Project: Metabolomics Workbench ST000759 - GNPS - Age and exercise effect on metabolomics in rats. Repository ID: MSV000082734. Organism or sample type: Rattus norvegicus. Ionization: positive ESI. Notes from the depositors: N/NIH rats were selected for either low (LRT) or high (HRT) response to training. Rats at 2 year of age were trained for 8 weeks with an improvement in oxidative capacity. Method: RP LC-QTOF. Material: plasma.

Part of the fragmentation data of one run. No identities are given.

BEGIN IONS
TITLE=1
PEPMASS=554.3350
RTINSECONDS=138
104.107 12
184.075 8
203.006 4
314.270 3
412.202 2
421.199 3
459.214 4
478.316 2
487.284 9
494.182 7
496.341 48
503.247 5
506.289 2
536.328 2
546.348 38
554.338 100
END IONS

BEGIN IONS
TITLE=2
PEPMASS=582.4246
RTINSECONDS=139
184.073 11
506.361 8
524.371 100
582.425 13
END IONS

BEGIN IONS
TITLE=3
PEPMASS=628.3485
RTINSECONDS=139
104.108 6
465.235 25
487.278 33
546.353 100
568.332 15
628.352 85
END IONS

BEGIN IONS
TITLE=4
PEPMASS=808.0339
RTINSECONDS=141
487.280 22
546.354 100
808.036 26
END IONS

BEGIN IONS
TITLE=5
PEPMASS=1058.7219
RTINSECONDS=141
524.371 5
546.351 2
797.040 1
1047.739 18
1058.724 100
END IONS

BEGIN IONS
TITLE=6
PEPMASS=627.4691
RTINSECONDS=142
104.107 12
184.073 1
487.271 1
506.363 1
511.276 1
524.372 3
525.340 1
525.374 6
526.381 12
546.358 1
554.316 1
565.326 1
567.311 1
627.472 100
END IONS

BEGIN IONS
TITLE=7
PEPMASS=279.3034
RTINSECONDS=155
88.113 7
98.976 100
149.023 27
158.995 6
159.033 90
201.046 17
219.054 15
219.092 23
END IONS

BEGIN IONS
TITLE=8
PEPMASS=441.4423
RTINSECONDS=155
88.113 89
321.211 100
381.237 12
441.444 96
END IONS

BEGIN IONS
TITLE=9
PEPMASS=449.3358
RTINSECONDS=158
59.062 43
88.110 4
329.000 5
350.345 13
366.176 5
389.257 3
414.321 6
431.360 2
449.337 100
END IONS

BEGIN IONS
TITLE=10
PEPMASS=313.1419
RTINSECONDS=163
91.055 79
149.023 100
205.089 28
239.068 4
295.305 13
296.188 5
END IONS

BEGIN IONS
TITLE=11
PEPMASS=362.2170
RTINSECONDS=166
88.112 7
98.974 2
163.078 5
197.087 5
201.074 7
201.168 7
204.090 3
228.136 3
229.158 6
231.107 6
240.988 9
241.994 16
244.114 3
246.088 6
260.101 3
274.158 6
274.172 3
279.184 2
301.953 4
302.047 7
302.156 30
317.952 3
320.176 6
327.254 6
345.202 10
345.245 3
345.254 4
362.214 100
END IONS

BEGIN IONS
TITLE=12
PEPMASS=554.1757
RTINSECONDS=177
207.032 9
223.064 25
266.999 19
281.051 20
297.082 6
341.018 4
355.070 68
371.102 100
519.137 5
537.151 10
554.177 27
END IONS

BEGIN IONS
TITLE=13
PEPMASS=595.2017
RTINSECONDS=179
59.063 22
100.112 1
184.067 2
386.923 1
414.972 2
428.861 1
560.481 5
560.505 2
578.485 1
595.208 100
END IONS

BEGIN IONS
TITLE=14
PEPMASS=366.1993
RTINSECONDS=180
88.113 39
201.045 12
223.110 6
279.093 100
324.199 5
349.304 4
366.202 43
END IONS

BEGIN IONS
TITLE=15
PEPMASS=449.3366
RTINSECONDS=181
59.063 48
367.284 15
389.255 9
405.021 3
449.340 100
END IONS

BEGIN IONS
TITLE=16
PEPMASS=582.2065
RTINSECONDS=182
59.062 1
88.111 6
184.070 1
223.063 5
281.052 4
297.083 3
325.307 4
355.062 5
355.078 2
371.100 6
460.055 1
464.175 2
520.150 2
522.166 1
582.209 100
END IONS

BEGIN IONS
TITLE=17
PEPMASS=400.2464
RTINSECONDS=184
88.112 100
100.112 4
271.150 8
300.170 9
311.294 46
338.955 5
339.969 9
400.251 67
END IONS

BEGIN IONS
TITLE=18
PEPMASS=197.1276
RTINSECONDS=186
57.073 9
93.077 6
113.033 46
113.952 4
127.050 7
137.073 17
137.104 18
155.079 31
155.093 28
197.128 100
END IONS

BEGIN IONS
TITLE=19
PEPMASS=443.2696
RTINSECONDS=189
309.209 65
323.225 100
383.248 29
383.283 5
END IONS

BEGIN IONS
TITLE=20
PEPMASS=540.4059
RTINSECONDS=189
88.113 42
310.215 2
326.967 2
327.202 5
372.975 3
384.257 3
400.984 2
459.422 2
463.113 4
480.231 13
480.317 2
496.310 2
505.076 3
523.355 6
540.405 100
END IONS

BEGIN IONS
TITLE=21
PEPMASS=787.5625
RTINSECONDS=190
309.210 16
383.247 7
443.266 81
635.494 6
653.499 5
727.541 24
787.561 100
END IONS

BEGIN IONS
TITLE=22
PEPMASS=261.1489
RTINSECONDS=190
59.065 13
82.996 24
98.976 100
99.013 4
99.980 18
101.014 9
113.061 9
140.006 31
141.004 16
141.038 26
158.994 11
159.037 28
160.034 49
189.139 6
201.061 19
201.075 45
END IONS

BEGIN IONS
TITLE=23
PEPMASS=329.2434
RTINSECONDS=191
80.974 4
88.114 1
98.985 30
137.058 2
174.992 12
176.985 6
250.998 6
252.995 14
255.114 1
268.261 2
269.157 1
294.214 2
312.307 2
329.243 100
END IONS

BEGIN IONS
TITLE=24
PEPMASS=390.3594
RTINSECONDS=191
88.110 5
100.111 4
102.131 7
117.056 2
133.090 3
137.025 2
263.228 6
271.942 4
307.175 6
313.276 16
316.214 2
316.229 2
329.234 2
330.243 29
348.997 3
355.228 6
355.251 2
355.281 38
372.325 5
373.222 5
373.265 2
373.302 22
390.356 100
END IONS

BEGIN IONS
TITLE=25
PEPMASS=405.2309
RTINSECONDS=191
59.063 3
88.116 1
149.024 2
184.072 2
207.082 1
327.289 5
345.213 7
345.302 5
405.230 100
END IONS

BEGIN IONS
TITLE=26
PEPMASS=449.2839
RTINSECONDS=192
59.063 59
104.992 9
315.231 12
356.073 9
367.283 100
372.102 6
389.256 42
432.341 7
449.284 68
END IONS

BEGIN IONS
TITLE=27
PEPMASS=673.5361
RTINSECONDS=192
329.242 94
367.276 12
389.258 5
613.429 5
613.502 9
673.536 100
END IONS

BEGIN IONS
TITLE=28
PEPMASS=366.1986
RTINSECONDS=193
88.113 41
201.041 7
279.094 100
282.184 7
349.134 4
349.293 8
366.199 41
END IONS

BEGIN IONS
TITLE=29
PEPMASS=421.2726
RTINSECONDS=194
88.112 20
113.000 22
169.025 88
198.955 5
257.004 18
301.007 4
314.010 4
338.961 17
361.059 5
421.274 100
END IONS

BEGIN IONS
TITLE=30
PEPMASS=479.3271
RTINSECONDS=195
59.062 14
88.113 100
89.115 24
443.375 6
461.384 9
479.327 48
END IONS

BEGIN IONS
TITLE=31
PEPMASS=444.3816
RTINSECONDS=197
59.063 39
88.113 2
100.114 2
217.964 2
310.210 2
315.185 2
324.222 2
383.238 2
399.259 2
427.305 8
427.373 2
444.380 100
END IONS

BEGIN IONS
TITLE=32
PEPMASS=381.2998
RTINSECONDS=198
59.075 1
85.037 1
88.111 5
98.980 3
102.126 8
103.127 1
127.082 2
154.926 6
172.935 4
172.950 10
172.981 1
195.131 1
196.129 2
211.120 1
214.984 8
216.937 1
233.045 4
260.960 19
279.098 4
280.102 6
280.170 4
364.315 6
381.298 100
END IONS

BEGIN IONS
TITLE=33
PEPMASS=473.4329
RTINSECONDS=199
88.112 49
301.137 4
353.233 7
413.265 100
473.430 50
END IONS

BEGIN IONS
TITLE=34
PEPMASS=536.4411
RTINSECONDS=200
59.063 5
281.054 4
414.377 3
419.350 4
442.376 8
460.379 25
476.306 3
478.390 80
536.443 100
END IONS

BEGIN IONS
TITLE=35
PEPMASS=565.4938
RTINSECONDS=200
88.113 11
460.377 22
478.389 100
565.495 74
END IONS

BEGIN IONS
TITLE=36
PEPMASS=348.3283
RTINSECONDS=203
69.075 3
86.097 6
88.115 5
98.986 12
101.060 2
112.076 3
113.058 8
129.054 2
174.992 1
175.006 1
201.116 7
223.117 2
228.010 5
247.114 2
252.998 6
254.990 2
271.164 2
313.234 1
331.002 26
331.188 6
331.209 2
331.259 10
348.329 100
END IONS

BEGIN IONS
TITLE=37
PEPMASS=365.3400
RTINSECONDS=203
84.084 1
161.038 1
180.041 2
180.076 2
185.041 2
198.954 1
199.021 1
200.974 1
201.012 1
203.050 3
221.149 1
222.087 1
229.107 1
239.114 1
244.903 3
244.971 2
264.142 1
268.126 1
273.269 1
278.186 1
282.151 1
297.166 1
323.169 1
323.208 1
330.247 1
333.280 1
347.278 1
365.338 100
END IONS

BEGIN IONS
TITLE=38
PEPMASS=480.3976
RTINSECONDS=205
88.113 77
89.116 32
90.118 3
463.375 4
480.395 100
END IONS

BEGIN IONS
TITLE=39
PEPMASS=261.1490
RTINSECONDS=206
98.974 100
99.978 54
140.002 35
141.000 60
141.041 59
159.036 27
159.995 11
160.037 67
173.100 11
200.023 6
200.978 42
219.115 6
242.971 13
END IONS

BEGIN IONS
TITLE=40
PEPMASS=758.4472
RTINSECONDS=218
88.113 10
184.072 23
309.276 2
414.276 2
415.039 1
671.343 1
698.284 3
756.132 5
756.210 1
758.447 100
END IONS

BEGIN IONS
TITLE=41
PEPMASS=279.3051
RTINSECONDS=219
88.113 11
98.976 100
149.023 39
158.996 22
159.033 89
201.047 20
219.054 20
219.091 24
END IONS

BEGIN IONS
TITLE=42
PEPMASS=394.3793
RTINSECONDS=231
59.063 99
71.087 4
88.113 4
149.023 49
150.026 66
151.028 73
152.030 26
167.033 4
168.037 8
169.038 12
170.042 5
195.122 16
281.163 8
282.170 7
377.326 18
394.379 100
END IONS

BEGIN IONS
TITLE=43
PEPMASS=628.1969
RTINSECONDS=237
207.031 7
223.063 23
266.999 17
281.051 18
297.084 6
341.017 17
355.070 86
371.101 100
429.089 15
445.120 28
593.157 8
611.168 6
628.196 72
END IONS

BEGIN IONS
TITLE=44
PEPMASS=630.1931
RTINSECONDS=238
223.066 14
224.062 6
225.061 6
267.000 11
267.997 4
268.997 11
281.051 7
282.053 3
283.050 8
297.084 5
299.077 4
341.016 9
343.021 8
355.070 29
356.072 14
357.068 53
371.101 35
372.103 22
373.100 60
429.081 4
430.095 4
431.089 13
445.123 6
446.122 5
447.117 19
595.149 7
613.169 8
630.195 100
END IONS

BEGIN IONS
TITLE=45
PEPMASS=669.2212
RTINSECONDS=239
59.062 12
133.085 2
278.151 2
278.971 1
279.093 20
309.278 1
355.082 2
413.264 13
413.278 5
414.273 3
429.243 2
500.731 2
563.022 2
607.235 5
607.396 2
609.185 2
609.309 3
609.373 5
625.111 3
625.186 1
633.179 4
651.416 3
652.466 2
662.640 2
669.227 100
END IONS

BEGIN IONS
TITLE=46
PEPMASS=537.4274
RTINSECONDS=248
59.063 17
281.052 1
282.048 1
417.289 1
477.204 2
479.386 2
535.695 1
537.427 100
END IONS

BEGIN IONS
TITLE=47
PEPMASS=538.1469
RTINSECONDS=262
207.031 47
223.063 100
281.051 87
297.082 11
299.061 15
503.105 10
521.120 42
538.146 41
END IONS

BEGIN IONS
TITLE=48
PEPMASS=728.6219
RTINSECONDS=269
149.022 35
167.034 10
261.147 4
279.159 12
391.284 100
728.617 5
END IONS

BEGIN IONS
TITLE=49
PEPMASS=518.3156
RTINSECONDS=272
100.111 7
180.975 17
360.323 65
458.288 7
458.319 8
518.316 100
END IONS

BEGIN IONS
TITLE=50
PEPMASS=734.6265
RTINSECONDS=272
173.043 7
285.167 10
309.280 5
397.293 100
734.625 63
END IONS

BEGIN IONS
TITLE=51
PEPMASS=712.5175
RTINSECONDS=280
88.113 11
133.090 2
184.072 1
247.238 1
293.217 2
307.268 2
309.277 6
310.285 2
322.112 1
322.183 3
365.250 3
367.249 2
413.266 2
414.269 2
537.330 1
606.793 1
652.263 1
652.298 3
652.395 1
676.400 3
676.444 2
677.486 4
694.352 2
695.455 4
703.958 3
703.978 2
708.229 2
712.513 100
END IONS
